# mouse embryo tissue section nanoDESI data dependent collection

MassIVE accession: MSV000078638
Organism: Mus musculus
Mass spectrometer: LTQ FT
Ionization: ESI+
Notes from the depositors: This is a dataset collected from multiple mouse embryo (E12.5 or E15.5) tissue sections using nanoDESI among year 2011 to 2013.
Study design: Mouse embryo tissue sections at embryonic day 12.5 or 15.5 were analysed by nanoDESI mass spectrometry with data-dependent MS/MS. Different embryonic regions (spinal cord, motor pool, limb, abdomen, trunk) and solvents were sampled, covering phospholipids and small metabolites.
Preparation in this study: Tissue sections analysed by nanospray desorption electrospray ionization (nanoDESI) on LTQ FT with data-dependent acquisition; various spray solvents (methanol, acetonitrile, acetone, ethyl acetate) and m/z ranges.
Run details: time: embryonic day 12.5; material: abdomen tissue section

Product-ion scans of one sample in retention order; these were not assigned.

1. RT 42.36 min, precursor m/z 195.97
163.137, 999; 134.993, 760; 178.134, 723; 177.173, 710; 149.038, 503; 139.118, 435;
134.105, 408; 121.007, 389; 179.131, 353; 81.003, 259; 150.983, 247; 167.042, 174;
137.092, 169; 97.072, 160; 136.099, 141; 164.053, 127; 153.108, 119; 149.956, 115;
123.145, 106; 133.091, 96; 164.966, 94; 152.099, 91; 89.124, 90; 69.103, 87;
166.041, 75; 140.069, 74; 83.096, 50; 153.942, 43; 125.145, 37; 72.030, 34;
111.018, 34; 168.098, 34; 109.057, 32; 119.117, 28; 159.118, 26; 186.213, 26

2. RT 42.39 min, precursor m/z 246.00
177.054, 999; 227.118, 655; 200.094, 558; 228.169, 488; 229.238, 469; 213.113, 421;
140.965, 324; 187.044, 313; 201.119, 282; 127.055, 243; 215.063, 227; 185.154, 213;
169.161, 155; 135.152, 151; 91.017, 135; 110.939, 133; 211.155, 122; 178.096, 122;
201.894, 120; 182.853, 117; 120.097, 116; 129.105, 112; 178.933, 110; 199.153, 107;
143.061, 107; 214.140, 102; 170.967, 100; 125.086, 99; 188.031, 90; 83.016, 89;
100.025, 83; 161.175, 82; 139.119, 81; 165.864, 68; 167.110, 67; 159.100, 66

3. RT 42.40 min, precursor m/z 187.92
110.950, 999; 155.036, 947; 171.155, 702; 143.040, 389; 124.959, 334; 169.048, 320;
170.052, 238; 68.998, 208; 124.074, 175; 127.043, 162; 83.046, 148; 131.107, 138;
159.118, 136; 128.128, 133; 95.988, 109; 155.835, 103; 145.154, 100; 120.089, 91;
114.134, 78; 112.019, 68; 129.046, 60; 144.061, 51; 116.970, 48; 119.118, 47;
66.992, 38; 153.109, 34; 113.065, 33; 157.892, 30; 86.887, 29; 146.050, 29;
173.085, 28; 130.038, 27; 154.160, 26; 147.035, 24; 99.011, 24; 160.106, 21

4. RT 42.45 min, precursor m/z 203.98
129.147, 999; 175.138, 416; 135.051, 411; 159.126, 376; 157.013, 126; 112.058, 102;
130.118, 71; 171.091, 67; 185.110, 60; 186.135, 44; 160.156, 39; 176.130, 37;
158.089, 30; 187.179, 28; 85.026, 28; 62.995, 21; 147.043, 20; 111.001, 19;
83.027, 17; 161.127, 17; 143.061, 17; 172.121, 16; 133.107, 13; 125.072, 11

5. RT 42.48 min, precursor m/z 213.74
181.021, 999; 195.092, 704; 153.083, 610; 169.131, 405; 139.089, 191; 166.858, 139;
183.146, 125; 127.036, 106; 196.068, 98; 136.999, 67; 182.171, 59; 163.152, 57;
119.984, 51; 177.161, 45; 167.978, 44; 83.034, 43; 125.034, 38; 185.165, 33;
155.125, 31; 199.150, 29; 135.067, 28; 154.160, 26; 127.996, 26; 170.112, 25;
197.042, 24; 152.007, 22; 171.131, 21; 101.031, 19; 112.104, 18; 123.098, 17;
81.072, 17; 114.013, 17; 85.075, 16; 198.096, 16; 145.108, 16; 98.928, 16

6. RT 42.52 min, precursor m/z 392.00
148.953, 999; 279.009, 410; 167.079, 218; 374.123, 121; 322.975, 107; 333.237, 106;
373.201, 81; 359.254, 81; 345.043, 78; 331.140, 43; 277.256, 42; 347.159, 40;
361.393, 31; 375.206, 30; 259.793, 20; 335.279, 19; 249.161, 16; 263.146, 16;
303.306, 15; 346.006, 14; 363.066, 13; 293.247, 13; 348.261, 13; 323.954, 13;
301.171, 13; 232.996, 13; 281.169, 12; 334.303, 11; 289.133, 10; 265.131, 10;
360.432, 10; 329.223, 10; 175.139, 10

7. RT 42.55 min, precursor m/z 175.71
147.133, 999; 131.139, 806; 157.096, 737; 158.176, 726; 116.084, 400; 59.961, 322;
130.062, 318; 129.023, 300; 108.003, 271; 159.129, 238; 112.109, 131; 148.091, 101;
133.082, 78; 62.968, 69; 143.057, 53; 132.010, 46; 115.008, 43; 72.100, 38;
117.153, 32; 144.178, 31; 161.092, 21; 141.025, 20; 133.993, 18; 105.009, 14;
103.038, 14; 119.113, 14; 61.020, 13; 120.130, 10

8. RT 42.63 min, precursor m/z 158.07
90.917, 999; 89.119, 509; 125.082, 280; 141.130, 120; 139.116, 42; 115.132, 32;
140.081, 31; 102.110, 17; 110.979, 17; 97.019, 15; 126.035, 15; 128.858, 13;
64.979, 10

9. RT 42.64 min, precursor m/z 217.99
80.892, 999; 90.915, 504; 201.039, 464; 150.059, 407; 149.034, 378; 173.057, 349;
198.989, 317; 171.149, 285; 185.182, 211; 146.108, 209; 186.079, 179; 175.083, 176;
129.138, 161; 189.200, 151; 159.111, 142; 155.161, 123; 145.027, 106; 111.029, 87;
106.124, 77; 127.108, 76; 102.073, 67; 190.011, 58; 161.196, 55; 85.080, 53;
174.000, 53; 187.032, 52; 132.927, 47; 114.146, 47; 147.033, 45; 176.171, 36;
102.848, 36; 82.928, 35; 135.045, 35; 88.083, 31; 99.039, 29; 181.130, 27

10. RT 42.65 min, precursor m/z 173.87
142.929, 999; 156.045, 998; 155.088, 888; 147.070, 859; 131.107, 701; 112.995, 571;
105.047, 463; 141.121, 374; 82.986, 306; 84.997, 304; 127.067, 226; 157.176, 191;
63.018, 182; 90.904, 169; 139.018, 157; 145.129, 149; 129.035, 129; 144.026, 128;
128.031, 115; 114.034, 113; 109.003, 112; 111.082, 100; 102.956, 85; 124.962, 85;
66.015, 77; 115.000, 75; 95.065, 68; 99.073, 67; 132.112, 51; 141.988, 46;
112.091, 44; 126.002, 43; 84.048, 37; 81.076, 33; 71.016, 29; 107.042, 29

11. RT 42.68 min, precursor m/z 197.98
165.081, 999; 179.149, 980; 125.073, 495; 180.078, 321; 139.129, 318; 123.061, 301;
130.895, 293; 83.037, 241; 153.013, 229; 154.031, 221; 137.104, 207; 166.088, 196;
130.066, 187; 181.098, 174; 122.132, 166; 151.119, 125; 113.130, 123; 110.981, 121;
155.134, 109; 81.060, 79; 169.097, 78; 138.143, 73; 69.008, 67; 136.027, 65;
109.056, 62; 167.079, 52; 140.074, 47; 170.118, 44; 97.102, 43; 171.078, 42;
163.156, 38; 182.032, 30; 94.014, 28; 112.149, 27; 116.151, 26; 133.132, 21

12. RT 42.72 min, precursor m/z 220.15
173.148, 999; 90.925, 499; 200.952, 461; 163.063, 400; 203.040, 282; 175.157, 267;
177.138, 261; 145.080, 235; 132.978, 210; 159.127, 177; 161.076, 164; 189.162, 156;
149.072, 155; 191.076, 145; 141.091, 133; 202.013, 126; 83.001, 98; 187.185, 97;
150.864, 87; 147.119, 84; 135.105, 68; 121.043, 55; 185.173, 55; 104.971, 52;
111.137, 51; 119.091, 43; 188.101, 43; 193.149, 38; 106.900, 35; 138.030, 33;
164.042, 32; 129.146, 30; 123.041, 30; 192.140, 29; 153.030, 27; 148.149, 27

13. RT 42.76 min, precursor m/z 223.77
191.141, 999; 179.116, 886; 177.080, 696; 155.059, 518; 206.111, 406; 163.149, 243;
205.168, 242; 165.005, 161; 207.044, 89; 192.191, 67; 180.083, 55; 127.120, 47;
136.971, 46; 149.064, 40; 193.168, 37; 123.121, 33; 135.146, 31; 181.177, 31;
178.089, 30; 133.012, 28; 215.035, 26; 156.105, 23; 208.950, 22; 166.982, 22;
151.197, 20; 125.115, 19; 153.196, 19; 186.862, 18; 118.923, 17; 95.084, 16;
139.045, 16; 166.005, 14; 196.104, 12; 140.022, 12; 194.222, 12

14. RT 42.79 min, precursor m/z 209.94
177.057, 999; 191.083, 756; 192.074, 386; 163.096, 340; 151.043, 289; 177.988, 239;
149.050, 235; 193.230, 234; 146.030, 232; 111.008, 221; 135.035, 139; 165.175, 130;
123.053, 121; 93.047, 114; 80.971, 105; 164.167, 96; 153.162, 94; 180.997, 93;
150.106, 88; 82.893, 83; 194.186, 79; 166.994, 75; 166.101, 72; 126.052, 70;
173.103, 69; 182.040, 67; 152.099, 64; 121.075, 59; 139.034, 59; 168.160, 58;
133.125, 57; 141.031, 49; 183.136, 42; 200.018, 42; 91.000, 37; 108.996, 34

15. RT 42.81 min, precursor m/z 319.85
287.128, 999; 301.082, 334; 257.266, 193; 261.123, 174; 251.038, 159; 273.057, 134;
275.145, 119; 207.139, 112; 302.101, 110; 288.156, 105; 204.986, 105; 203.151, 80;
259.209, 68; 274.082, 44; 235.128, 41; 258.275, 39; 276.197, 37; 262.108, 37;
232.856, 37; 241.174, 36; 256.312, 34; 303.184, 32; 201.056, 32; 191.097, 30;
193.151, 26; 280.982, 24; 247.004, 24; 179.066, 24; 214.041, 23; 263.128, 23;
221.187, 20; 283.193, 20; 217.150, 20; 205.996, 19; 271.333, 19; 244.146, 18

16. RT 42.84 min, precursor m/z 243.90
175.002, 999; 198.869, 248; 211.208, 222; 225.018, 218; 145.111, 197; 197.080, 132;
226.116, 104; 107.048, 90; 83.039, 74; 128.062, 57; 154.869, 56; 183.065, 53;
176.051, 49; 185.118, 45; 138.951, 41; 157.134, 39; 159.148, 33; 125.017, 31;
165.101, 30; 127.008, 28; 141.019, 26; 187.017, 25; 181.216, 25; 153.007, 24;
208.104, 23; 212.161, 22; 200.035, 21; 207.096, 21; 143.085, 20; 169.088, 19;
186.154, 17; 108.048, 17; 227.072, 17; 200.992, 15; 171.099, 15; 111.983, 15

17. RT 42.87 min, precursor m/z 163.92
120.977, 999; 120.003, 293; 145.027, 131; 105.003, 128; 106.982, 120; 62.981, 72;
147.038, 72; 145.990, 59; 135.114, 56; 89.119, 33; 132.177, 21; 131.071, 20;
84.929, 20; 119.071, 19; 105.937, 17; 104.139, 17; 60.036, 13; 90.991, 13;
107.975, 11

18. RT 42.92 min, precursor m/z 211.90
167.116, 999; 164.950, 741; 193.056, 609; 179.125, 555; 122.989, 460; 194.007, 348;
151.073, 234; 183.097, 209; 125.081, 208; 153.076, 146; 80.904, 146; 148.984, 144;
166.187, 135; 139.106, 105; 114.043, 104; 180.181, 97; 111.071, 95; 195.083, 92;
168.083, 84; 175.214, 83; 136.019, 67; 134.977, 63; 181.068, 58; 122.105, 49;
83.000, 49; 155.112, 46; 96.912, 45; 147.111, 44; 152.002, 44; 136.957, 43;
109.125, 41; 93.109, 38; 141.181, 36; 126.083, 35; 149.990, 33; 169.060, 32

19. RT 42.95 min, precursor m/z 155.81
110.001, 999; 122.930, 867; 137.008, 740; 138.067, 505; 95.094, 317; 111.983, 169;
127.120, 162; 108.988, 161; 111.005, 109; 140.176, 83; 125.097, 60; 85.104, 55;
97.100, 52; 113.102, 45; 69.099, 41; 128.077, 31; 93.024, 30; 139.072, 26;
81.064, 25; 83.083, 24; 99.049, 22; 124.091, 21; 72.952, 18; 125.979, 13;
153.171, 12; 135.006, 11; 70.929, 10

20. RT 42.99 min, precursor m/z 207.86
163.141, 999; 175.017, 442; 189.178, 189; 176.142, 188; 190.092, 169; 149.138, 152;
147.064, 127; 80.961, 116; 147.987, 107; 190.997, 92; 131.081, 88; 138.981, 86;
63.020, 75; 91.076, 70; 164.059, 59; 121.021, 51; 126.993, 51; 150.085, 47;
165.070, 46; 161.143, 37; 179.141, 37; 111.133, 34; 123.167, 30; 151.167, 27;
137.113, 23; 183.203, 22; 158.984, 22; 129.172, 21; 171.100, 21; 180.040, 21;
177.092, 19; 133.165, 18; 69.020, 14; 173.062, 14; 132.155, 13; 109.106, 13

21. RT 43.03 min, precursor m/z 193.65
135.073, 999; 175.001, 440; 149.006, 279; 176.043, 217; 132.996, 166; 90.897, 128;
161.115, 85; 124.931, 58; 105.030, 57; 151.145, 55; 147.003, 52; 176.940, 44;
148.087, 39; 166.098, 36; 123.021, 35; 150.065, 32; 69.082, 32; 108.971, 31;
62.965, 27; 162.102, 26; 152.018, 22; 131.056, 21; 83.034, 18; 112.947, 17;
132.158, 16; 111.045, 16; 136.115, 13; 167.112, 12; 184.163, 11; 106.993, 11;
144.132, 11

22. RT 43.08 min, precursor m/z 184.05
124.955, 999; 165.071, 571; 86.002, 312; 150.999, 252; 166.059, 212; 123.102, 97;
139.018, 80; 141.098, 70; 69.036, 67; 142.104, 51; 109.043, 49; 97.038, 43;
152.093, 42; 137.087, 36; 111.098, 33; 115.026, 32; 155.137, 31; 105.096, 31;
122.118, 31; 140.076, 30; 137.986, 24; 121.107, 24; 167.073, 24; 83.096, 22;
99.074, 19; 126.070, 17; 71.104, 15; 127.160, 15; 157.187, 11; 107.076, 11;
81.024, 11

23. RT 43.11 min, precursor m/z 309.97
277.141, 999; 291.086, 777; 221.219, 522; 263.078, 516; 249.197, 457; 251.173, 432;
241.034, 403; 265.165, 353; 292.164, 316; 165.106, 289; 278.140, 289; 264.067, 212;
223.154, 178; 179.151, 166; 247.104, 165; 282.179, 143; 175.153, 137; 252.194, 137;
242.114, 133; 203.080, 130; 293.143, 124; 250.021, 119; 280.141, 117; 111.102, 115;
267.240, 111; 135.002, 107; 205.247, 105; 266.189, 101; 222.198, 96; 274.075, 91;
237.085, 90; 279.201, 90; 141.135, 88; 191.164, 87; 123.096, 85; 181.146, 85

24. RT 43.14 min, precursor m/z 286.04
268.321, 999; 217.023, 834; 241.063, 584; 198.946, 408; 239.100, 350; 253.033, 323;
165.047, 291; 267.052, 286; 225.002, 253; 227.138, 169; 149.020, 134; 197.177, 131;
150.096, 128; 180.981, 122; 217.955, 109; 269.317, 96; 124.979, 96; 195.155, 92;
167.043, 79; 249.174, 74; 135.055, 68; 254.070, 66; 215.202, 65; 185.120, 64;
242.180, 63; 159.147, 62; 243.223, 60; 193.111, 56; 255.180, 53; 169.134, 53;
207.111, 53; 170.008, 49; 161.195, 49; 153.133, 47; 179.165, 45; 200.256, 44

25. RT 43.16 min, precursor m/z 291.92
245.029, 999; 259.161, 611; 273.142, 493; 223.038, 481; 157.097, 390; 274.154, 363;
233.137, 348; 231.061, 238; 247.161, 234; 260.182, 189; 263.145, 185; 255.193, 161;
248.150, 159; 235.183, 149; 175.152, 146; 219.165, 139; 246.251, 131; 179.022, 130;
181.161, 126; 177.151, 119; 275.244, 118; 171.003, 115; 229.147, 107; 163.089, 106;
213.199, 98; 249.210, 98; 143.023, 97; 217.073, 94; 200.997, 94; 203.137, 93;
234.192, 89; 199.072, 86; 91.057, 85; 189.048, 83; 137.054, 79; 207.019, 78

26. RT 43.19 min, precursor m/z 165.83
120.058, 999; 148.993, 376; 147.078, 336; 148.064, 238; 121.120, 179; 75.081, 151;
123.015, 62; 80.958, 55; 92.954, 52; 107.146, 48; 74.071, 41; 133.111, 40;
103.045, 38; 137.083, 37; 138.092, 36; 122.003, 34; 62.981, 33; 109.076, 25;
150.198, 16; 110.074, 14; 135.083, 14; 139.049, 14; 118.126, 13; 95.037, 12;
136.136, 12; 97.038, 11; 156.021, 11; 78.908, 10

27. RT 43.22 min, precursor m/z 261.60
203.024, 999; 135.092, 689; 243.045, 602; 229.050, 331; 149.035, 201; 193.177, 193;
215.037, 190; 201.258, 163; 217.071, 133; 244.149, 128; 111.011, 66; 173.134, 63;
225.117, 62; 205.029, 55; 204.134, 53; 188.980, 49; 132.892, 46; 187.085, 43;
163.098, 38; 137.125, 38; 122.973, 36; 147.933, 35; 183.035, 35; 222.939, 34;
226.178, 33; 219.139, 33; 176.157, 32; 233.178, 31; 142.986, 30; 231.255, 30;
175.221, 27; 165.114, 25; 80.975, 23; 125.127, 23; 161.117, 23; 218.069, 22

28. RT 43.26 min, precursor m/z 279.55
221.088, 999; 204.981, 971; 261.265, 691; 233.048, 523; 149.086, 322; 235.202, 276;
247.241, 232; 219.144, 228; 223.210, 189; 191.167, 162; 179.162, 155; 167.134, 153;
250.813, 143; 163.159, 134; 165.071, 132; 123.070, 126; 195.175, 123; 193.140, 107;
150.981, 101; 201.064, 98; 177.117, 96; 137.022, 92; 209.190, 87; 234.226, 83;
275.216, 83; 147.115, 83; 135.071, 81; 262.118, 78; 236.101, 77; 211.078, 77;
180.987, 75; 243.020, 65; 153.088, 63; 202.902, 61; 277.231, 52; 120.964, 48

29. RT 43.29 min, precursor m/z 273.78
204.927, 999; 256.233, 717; 255.106, 378; 241.047, 309; 90.966, 213; 227.013, 198;
159.106, 149; 229.214, 139; 213.170, 136; 215.217, 133; 106.124, 114; 243.047, 91;
88.103, 87; 242.067, 71; 214.132, 70; 161.109, 66; 102.099, 58; 201.088, 55;
212.215, 55; 125.140, 55; 230.251, 54; 104.131, 49; 136.956, 49; 238.989, 44;
205.825, 42; 257.100, 41; 111.076, 40; 105.106, 40; 245.051, 40; 193.094, 37;
174.900, 36; 171.194, 35; 131.119, 34; 210.005, 34; 231.201, 34; 152.940, 30

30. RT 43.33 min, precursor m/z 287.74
219.054, 999; 241.061, 773; 269.208, 700; 175.143, 458; 255.166, 350; 150.934, 320;
196.990, 257; 142.969, 221; 227.153, 193; 213.154, 179; 270.093, 177; 111.040, 162;
215.137, 144; 229.099, 139; 243.108, 116; 259.190, 90; 221.105, 87; 242.134, 85;
257.232, 84; 183.127, 69; 201.197, 66; 189.093, 64; 169.022, 62; 123.013, 60;
159.058, 56; 186.933, 55; 231.190, 53; 125.073, 53; 173.120, 52; 251.041, 51;
244.165, 37; 203.184, 35; 161.034, 35; 245.182, 34; 186.138, 32; 220.256, 32

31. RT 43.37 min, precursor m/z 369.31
324.395, 999; 301.072, 523; 337.230, 501; 351.147, 261; 323.155, 168; 325.260, 149;
336.118, 126; 257.058, 122; 350.231, 79; 237.156, 69; 187.119, 67; 279.341, 62;
283.349, 61; 306.210, 59; 232.920, 59; 143.037, 56; 311.282, 55; 308.270, 52;
333.248, 47; 309.198, 47; 277.302, 46; 295.229, 46; 331.191, 42; 340.706, 41;
197.038, 40; 175.103, 40; 256.190, 39; 293.203, 37; 255.058, 32; 241.079, 31;
211.123, 31; 201.182, 31; 203.041, 30; 339.389, 30; 294.274, 29; 259.000, 29

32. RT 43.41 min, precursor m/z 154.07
136.011, 999; 134.979, 858; 69.048, 301; 95.056, 249; 109.094, 241; 122.097, 233;
111.031, 209; 137.095, 180; 93.046, 132; 107.040, 122; 125.093, 116; 123.111, 92;
108.064, 73; 83.008, 56; 140.023, 55; 57.073, 52; 112.129, 49; 97.077, 35;
126.044, 30; 127.081, 28; 81.050, 25; 67.033, 17; 85.010, 15; 99.092, 13;
131.006, 12

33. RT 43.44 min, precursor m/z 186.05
153.027, 999; 167.087, 711; 168.033, 476; 157.019, 254; 111.040, 115; 141.077, 106;
124.988, 96; 153.975, 75; 135.058, 64; 139.127, 63; 126.053, 59; 158.096, 50;
149.112, 50; 143.081, 50; 93.106, 47; 140.153, 38; 169.162, 33; 127.041, 29;
67.038, 27; 142.120, 26; 69.042, 24; 85.120, 18; 138.135, 14; 97.040, 14;
81.066, 13; 121.139, 13; 117.159, 12; 155.062, 12; 116.100, 12; 100.067, 12;
150.196, 11; 115.125, 11; 170.053, 10; 123.036, 10

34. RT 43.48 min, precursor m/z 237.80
221.114, 999; 219.053, 797; 193.087, 702; 205.057, 644; 177.124, 610; 179.188, 562;
170.000, 464; 136.123, 433; 191.192, 394; 220.062, 376; 132.902, 350; 123.085, 324;
195.153, 248; 192.057, 237; 169.054, 233; 155.132, 193; 209.085, 162; 151.109, 162;
126.112, 136; 181.093, 126; 178.089, 106; 126.973, 98; 168.111, 96; 207.133, 96;
165.084, 93; 200.962, 90; 107.051, 87; 167.134, 83; 180.121, 81; 137.157, 78;
162.995, 77; 139.100, 77; 153.077, 75; 206.147, 70; 125.146, 63; 122.098, 60

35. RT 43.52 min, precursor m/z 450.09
337.199, 999; 431.244, 663; 403.170, 555; 381.055, 474; 417.191, 404; 307.281, 352;
391.302, 303; 418.344, 290; 432.256, 285; 433.208, 284; 389.316, 246; 405.252, 237;
382.122, 219; 313.029, 216; 403.996, 214; 338.416, 188; 291.120, 164; 323.135, 164;
215.135, 151; 359.255, 145; 390.377, 142; 335.245, 134; 171.178, 130; 406.284, 128;
383.101, 127; 305.183, 119; 199.094, 118; 293.195, 114; 393.304, 113; 413.183, 112;
345.124, 111; 321.136, 109; 378.304, 104; 277.247, 104; 315.093, 95; 375.335, 91

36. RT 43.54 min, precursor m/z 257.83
224.984, 999; 239.097, 925; 210.993, 800; 152.920, 575; 213.096, 545; 197.027, 456;
240.186, 443; 125.061, 385; 137.068, 352; 189.139, 289; 199.116, 273; 154.942, 244;
170.991, 221; 111.112, 191; 181.061, 180; 139.118, 137; 195.149, 114; 229.084, 110;
200.088, 104; 121.087, 103; 215.122, 103; 169.113, 99; 226.929, 95; 184.973, 91;
197.916, 88; 225.958, 85; 173.139, 85; 187.129, 83; 175.042, 79; 212.243, 78;
165.016, 68; 196.142, 67; 167.197, 64; 157.011, 60; 223.043, 59; 241.015, 56

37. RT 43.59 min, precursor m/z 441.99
399.337, 999; 315.196, 810; 413.251, 208; 423.455, 147; 316.286, 140; 372.916, 136;
395.045, 127; 409.239, 89; 170.980, 74; 381.403, 68; 424.317, 66; 299.250, 63;
397.256, 56; 301.152, 55; 396.169, 54; 410.454, 50; 385.195, 49; 415.153, 46;
374.030, 44; 307.095, 44; 383.221, 40; 267.104, 39; 425.175, 39; 412.229, 36;
363.241, 34; 317.081, 32; 411.336, 31; 369.425, 26; 312.273, 26; 405.144, 25;
197.073, 24; 408.211, 24; 329.200, 24; 337.228, 24; 352.155, 23; 283.092, 23

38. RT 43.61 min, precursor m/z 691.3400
571.549, 999; 672.750, 899; 673.540, 825; 631.424, 720; 659.561, 687; 463.413, 506;
649.766, 485; 630.536, 464; 621.969, 429; 670.295, 285; 531.914, 281; 658.307, 276;
435.201, 269; 545.453, 269; 649.128, 242; 423.316, 242; 543.351, 235; 644.198, 195;
603.544, 195; 381.172, 193; 621.209, 189; 668.207, 186; 660.575, 186; 544.570, 185;
477.363, 184; 534.263, 183; 574.630, 177; 560.502, 175; 604.848, 175; 436.269, 173;
507.498, 169; 619.542, 167; 632.551, 158; 549.234, 157; 413.332, 156; 503.412, 155

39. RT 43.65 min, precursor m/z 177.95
148.996, 999; 159.138, 414; 160.070, 345; 161.030, 325; 131.047, 296; 105.045, 260;
133.006, 251; 135.173, 176; 63.037, 140; 150.169, 117; 144.894, 113; 95.016, 88;
118.981, 79; 107.025, 71; 109.029, 70; 134.082, 68; 122.016, 53; 136.148, 51;
118.093, 46; 81.059, 37; 157.154, 37; 163.176, 31; 95.933, 29; 162.146, 28;
164.162, 25; 105.912, 25; 88.886, 24; 146.155, 21; 111.021, 17; 93.093, 15;
104.007, 15; 128.149, 12

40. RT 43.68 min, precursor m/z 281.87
236.984, 999; 195.134, 723; 249.130, 356; 263.154, 351; 223.182, 258; 235.079, 169;
264.086, 157; 209.063, 131; 265.080, 127; 250.220, 118; 221.158, 116; 213.063, 82;
181.048, 81; 238.190, 70; 165.134, 67; 245.039, 63; 253.185, 62; 251.208, 60;
213.938, 54; 193.154, 52; 219.164, 50; 179.089, 49; 222.079, 49; 239.295, 43;
207.181, 41; 167.189, 39; 225.132, 37; 153.152, 34; 151.077, 31; 134.887, 31;
224.067, 30; 211.170, 29; 138.958, 28; 140.848, 28; 163.108, 27; 266.177, 27
